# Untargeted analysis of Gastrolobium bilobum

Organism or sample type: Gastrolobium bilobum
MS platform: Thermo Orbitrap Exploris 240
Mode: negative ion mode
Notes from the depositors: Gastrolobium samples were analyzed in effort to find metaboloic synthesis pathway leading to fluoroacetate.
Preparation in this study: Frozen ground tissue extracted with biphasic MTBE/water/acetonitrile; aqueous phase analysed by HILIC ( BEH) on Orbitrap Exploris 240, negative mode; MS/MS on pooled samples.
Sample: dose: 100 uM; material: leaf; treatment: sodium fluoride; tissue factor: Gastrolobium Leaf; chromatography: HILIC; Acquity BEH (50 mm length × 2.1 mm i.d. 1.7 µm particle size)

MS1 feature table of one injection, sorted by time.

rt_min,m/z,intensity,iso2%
2.00,258.9158,1.6e5,-
2.00,435.8940,9.8e4,-
2.01,182.9993,6.4e4,-
2.01,446.9806,1.7e5,-
2.01,321.0772,9.4e4,-
2.01,524.9994,9.1e4,-
2.01,326.9795,8.4e4,-
2.02,346.0992,6.1e5,-
2.02,397.0965,5.2e5,-
2.02,378.9930,2.5e5,-
2.02,509.0253,2.5e5,-
2.02,327.9957,2.2e5,-
2.02,285.0827,1.6e5,-
2.02,68.9958,1.2e5,-
2.02,527.1283,6.6e4,-
2.02,514.9674,6.2e4,-
2.02,410.9302,6.2e4,-
2.02,302.0729,4.9e5,-
2.02,93.0079,4.7e5,-
2.02,353.0703,4.7e5,-
2.02,283.1035,4.3e5,-
2.02,275.0540,4.1e5,-
2.02,319.0802,2.9e5,-
2.02,277.0514,1.4e5,-
2.02,300.9768,1.0e5,-
2.02,433.1563,9.7e4,-
2.02,174.0771,7.0e4,-
2.02,227.0538,6.9e4,-
2.02,403.0669,5.9e4,-
2.02,89.0244,5.8e5,-
2.02,389.1302,1.2e5,-
2.02,384.0585,8.4e4,-
2.02,447.0933,7.7e4,-
2.02,131.0349,5.8e4,-
2.02,402.1618,5.1e5,-
2.02,441.1227,2.2e5,-
2.02,226.9964,2.1e5,-
2.02,237.0253,1.2e5,-
2.02,457.9882,8.2e4,-
2.02,101.0244,7.2e4,-
